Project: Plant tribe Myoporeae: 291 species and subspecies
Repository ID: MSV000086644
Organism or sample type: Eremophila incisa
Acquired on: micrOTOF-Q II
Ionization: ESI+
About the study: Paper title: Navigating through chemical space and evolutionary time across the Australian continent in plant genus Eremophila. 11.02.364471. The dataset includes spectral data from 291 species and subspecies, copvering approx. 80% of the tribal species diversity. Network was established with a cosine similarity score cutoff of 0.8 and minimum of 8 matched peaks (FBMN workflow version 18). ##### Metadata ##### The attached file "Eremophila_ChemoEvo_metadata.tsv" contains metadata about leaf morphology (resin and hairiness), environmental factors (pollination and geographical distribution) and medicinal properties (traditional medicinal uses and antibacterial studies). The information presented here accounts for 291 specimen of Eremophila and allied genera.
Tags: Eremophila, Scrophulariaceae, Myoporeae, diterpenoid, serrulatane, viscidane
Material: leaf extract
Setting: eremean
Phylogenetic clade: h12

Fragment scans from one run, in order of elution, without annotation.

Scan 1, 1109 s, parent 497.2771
145.027 [5] 145.099 [3] 177.055 [100] 178.059 [13] 195.065 [14] 196.074 [2] 201.163 [2] 257.223 [4]

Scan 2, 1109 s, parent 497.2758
145.026 [8] 177.054 [100] 178.057 [12] 195.064 [15] 257.226 [4] 303.232 [2]

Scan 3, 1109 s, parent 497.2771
145.028 [6] 145.100 [3] 147.114 [3] 177.054 [100] 178.058 [13] 179.063 [3] 195.064 [13] 257.227 [3] 303.228 [2]

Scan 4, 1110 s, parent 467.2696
105.070 [7] 119.044 [6] 133.098 [6] 135.112 [8] 145.099 [10] 147.043 [100] 147.113 [9] 148.045 [11] 165.056 [29] 166.057 [7] 175.145 [6] 255.217 [6] 257.225 [7] 421.266 [10]

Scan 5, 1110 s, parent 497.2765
105.077 [2] 133.101 [3] 145.030 [5] 147.116 [3] 161.126 [2] 177.054 [100] 178.056 [12] 195.066 [18] 201.165 [3] 257.227 [4] 285.224 [3]

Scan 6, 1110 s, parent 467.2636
109.101 [5] 119.050 [7] 131.081 [5] 133.102 [6] 145.101 [7] 147.044 [100] 147.115 [10] 148.049 [10] 159.113 [4] 165.055 [36] 166.059 [5] 257.225 [10] 303.235 [5] 421.285 [7]

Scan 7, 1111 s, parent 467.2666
105.071 [6] 133.099 [4] 145.101 [4] 147.043 [100] 147.119 [10] 148.047 [14] 165.055 [30] 166.059 [4] 173.130 [4] 257.223 [11] 303.237 [6] 421.261 [7] 421.308 [5] 422.288 [4]

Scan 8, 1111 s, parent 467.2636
95.086 [3] 105.069 [7] 119.087 [4] 133.102 [7] 145.103 [7] 147.044 [100] 147.116 [8] 148.053 [7] 165.054 [30] 187.143 [3] 201.164 [3] 257.223 [12] 303.233 [7] 421.275 [7]

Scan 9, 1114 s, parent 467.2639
81.068 [3] 105.070 [4] 119.050 [4] 119.084 [3] 131.084 [3] 133.101 [4] 145.103 [8] 147.043 [100] 147.115 [8] 148.048 [10] 165.054 [24] 257.227 [7] 303.226 [7] 421.271 [5]

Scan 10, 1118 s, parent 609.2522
233.686 [100] 459.313 [75]

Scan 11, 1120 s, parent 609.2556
313.270 [100] 607.468 [98]

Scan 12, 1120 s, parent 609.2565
554.414 [100] 594.406 [86]

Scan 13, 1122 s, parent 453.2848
81.070 [18] 109.101 [14] 123.115 [9] 127.114 [25] 133.097 [20] 145.099 [11] 147.042 [100] 147.115 [18] 148.056 [10] 149.130 [9] 159.114 [11] 165.054 [65] 166.057 [12] 289.253 [25]

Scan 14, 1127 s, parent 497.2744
83.089 [5] 133.100 [6] 145.039 [10] 159.140 [4] 177.054 [100] 178.055 [15] 195.065 [12] 201.160 [5] 257.233 [7] 451.276 [6]

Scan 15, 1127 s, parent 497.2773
145.027 [7] 147.112 [7] 177.054 [100] 178.058 [16] 195.066 [28] 196.078 [4] 201.157 [8] 257.228 [7] 451.290 [4] 452.285 [7]

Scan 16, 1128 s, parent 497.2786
105.063 [4] 111.120 [3] 117.033 [3] 131.083 [4] 145.030 [7] 145.104 [3] 177.054 [100] 178.060 [8] 187.154 [3] 195.063 [20] 201.166 [4] 213.139 [3] 257.226 [7] 451.283 [13]

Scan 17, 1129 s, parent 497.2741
123.120 [2] 131.085 [2] 133.101 [3] 145.026 [7] 145.102 [4] 177.055 [100] 178.057 [12] 195.065 [19] 201.177 [2] 257.230 [7] 258.224 [2] 451.281 [7] 452.280 [2]

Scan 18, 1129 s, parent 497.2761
69.069 [2] 83.083 [2] 133.098 [5] 145.029 [8] 145.100 [5] 147.118 [4] 159.119 [2] 177.055 [100] 178.056 [11] 195.066 [17] 196.064 [4] 257.230 [8] 258.263 [2] 451.284 [8]

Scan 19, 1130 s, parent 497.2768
133.103 [2] 145.026 [3] 145.099 [3] 147.115 [2] 173.130 [2] 177.054 [100] 178.056 [11] 195.065 [19] 196.068 [3] 201.165 [2] 257.228 [8] 303.230 [2] 451.286 [5] 452.291 [2]

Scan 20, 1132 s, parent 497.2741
133.101 [3] 145.028 [5] 145.101 [3] 177.055 [100] 178.056 [16] 179.056 [2] 195.064 [24] 196.065 [3] 201.162 [3] 257.224 [6] 451.286 [8] 452.291 [3]

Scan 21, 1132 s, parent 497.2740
133.105 [3] 145.027 [5] 173.131 [2] 175.150 [2] 177.054 [100] 178.058 [11] 195.064 [19] 257.222 [4] 258.224 [2] 451.281 [7]

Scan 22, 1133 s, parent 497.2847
83.085 [2] 107.091 [2] 119.086 [3] 131.093 [2] 133.098 [3] 145.026 [6] 145.100 [5] 146.053 [2] 177.055 [100] 178.057 [15] 195.065 [18] 257.225 [6] 451.299 [5] 452.279 [4]

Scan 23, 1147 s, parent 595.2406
183.116 [100]

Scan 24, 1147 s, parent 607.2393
96.065 [91] 547.230 [100]

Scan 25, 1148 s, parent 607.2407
547.239 [74] 579.277 [90] 580.289 [100] 589.480 [74]

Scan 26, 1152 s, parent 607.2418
200.139 [35] 288.124 [32] 509.445 [34] 547.231 [100] 579.258 [66]

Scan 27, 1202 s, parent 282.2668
69.069 [89] 71.087 [19] 81.068 [38] 83.085 [100] 93.074 [26] 95.086 [21] 97.064 [31] 97.101 [69] 100.075 [27] 109.099 [24] 111.082 [28] 111.115 [20] 114.092 [39] 121.100 [21]

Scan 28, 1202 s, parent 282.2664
69.069 [86] 71.085 [31] 81.069 [37] 83.085 [100] 85.102 [19] 86.058 [27] 95.084 [36] 97.063 [34] 97.102 [60] 100.077 [24] 111.078 [23] 111.117 [18] 114.091 [36] 135.116 [17]

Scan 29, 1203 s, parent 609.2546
573.187 [92] 591.328 [100] 607.246 [72]

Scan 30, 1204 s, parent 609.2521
285.217 [44] 591.257 [100] 592.268 [71] 596.073 [46] 607.255 [53]

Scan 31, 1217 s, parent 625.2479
191.159 [31] 303.229 [33] 538.254 [100] 565.232 [80] 566.273 [45] 593.395 [41] 608.291 [46] 609.283 [43] 616.606 [31]

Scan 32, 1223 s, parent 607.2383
547.212 [91] 548.299 [100]

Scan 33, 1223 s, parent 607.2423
175.143 [4] 235.130 [3] 607.251 [100]

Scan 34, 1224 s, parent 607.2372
177.160 [83] 321.262 [94] 547.229 [100] 548.226 [95]

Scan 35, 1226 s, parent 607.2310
547.231 [88] 548.225 [100]

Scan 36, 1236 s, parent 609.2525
531.244 [4] 549.247 [4] 550.254 [4] 591.263 [12] 592.267 [5] 607.258 [5] 609.261 [100]

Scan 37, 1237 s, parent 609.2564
408.264 [21] 515.260 [19] 559.263 [23] 591.252 [100] 592.255 [61] 592.364 [27]

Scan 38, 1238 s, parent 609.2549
531.237 [21] 549.258 [8] 550.208 [7] 550.252 [7] 559.227 [12] 577.241 [8] 577.326 [8] 591.257 [100] 591.423 [20] 591.476 [8] 592.250 [31] 593.269 [9] 607.226 [9] 607.325 [8]

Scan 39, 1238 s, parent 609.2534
505.292 [6] 531.235 [15] 532.257 [5] 546.807 [5] 549.262 [5] 550.253 [8] 559.232 [14] 559.330 [5] 560.215 [5] 577.225 [6] 591.258 [100] 592.276 [32] 593.268 [8] 607.260 [5]

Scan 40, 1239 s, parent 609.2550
531.238 [14] 549.252 [5] 550.252 [5] 559.232 [16] 560.232 [5] 560.297 [5] 577.247 [5] 591.256 [100] 592.256 [47] 593.294 [9]

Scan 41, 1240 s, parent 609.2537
531.231 [9] 532.242 [5] 550.241 [6] 559.228 [10] 559.303 [7] 577.232 [5] 591.258 [100] 592.261 [44] 593.257 [9]

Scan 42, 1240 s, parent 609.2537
516.238 [6] 531.226 [15] 549.252 [6] 559.231 [10] 591.258 [100] 592.263 [46] 593.257 [6]

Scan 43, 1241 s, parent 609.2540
531.232 [16] 549.243 [7] 550.242 [5] 559.243 [11] 577.232 [5] 591.261 [100] 592.264 [46] 593.276 [7]

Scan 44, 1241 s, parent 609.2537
531.235 [13] 532.233 [6] 559.228 [14] 591.257 [100] 592.261 [37] 593.270 [6]

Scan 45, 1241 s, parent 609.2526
531.233 [12] 549.247 [6] 550.255 [5] 559.231 [8] 577.242 [5] 591.260 [100] 592.255 [34]

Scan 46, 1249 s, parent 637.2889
267.242 [6] 393.078 [7] 525.180 [15] 581.247 [100] 582.253 [36] 582.345 [10] 582.445 [6] 583.261 [9]

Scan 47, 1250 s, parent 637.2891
134.113 [4] 393.084 [4] 525.180 [12] 526.213 [4] 581.237 [100] 582.251 [41] 583.234 [6]

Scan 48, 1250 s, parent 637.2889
287.244 [5] 393.095 [6] 525.174 [21] 526.242 [4] 581.240 [100] 582.247 [39] 583.258 [9]

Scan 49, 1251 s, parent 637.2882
121.100 [4] 147.114 [4] 272.189 [4] 301.219 [4] 319.223 [5] 393.088 [7] 525.171 [8] 525.219 [6] 581.238 [100] 582.240 [31]

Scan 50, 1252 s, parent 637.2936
393.087 [13] 394.094 [5] 525.173 [9] 525.260 [4] 526.211 [4] 581.237 [80] 582.251 [37] 637.300 [100]

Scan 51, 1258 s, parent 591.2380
532.289 [100]

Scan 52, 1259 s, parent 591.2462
119.112 [100]

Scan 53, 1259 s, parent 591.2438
257.221 [100]

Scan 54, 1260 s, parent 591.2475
591.257 [100]

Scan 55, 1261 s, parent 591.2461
591.255 [100] 591.422 [6]

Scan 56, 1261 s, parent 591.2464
151.184 [76] 429.235 [70] 531.237 [100]

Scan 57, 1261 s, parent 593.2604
173.132 [10] 253.194 [8] 532.254 [9] 591.262 [100] 591.434 [11]

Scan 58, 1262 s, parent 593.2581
591.259 [100]

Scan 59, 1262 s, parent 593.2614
187.180 [8] 393.163 [10] 533.267 [24] 591.261 [100]

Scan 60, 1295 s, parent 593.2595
533.253 [100] 534.246 [31] 534.289 [42]
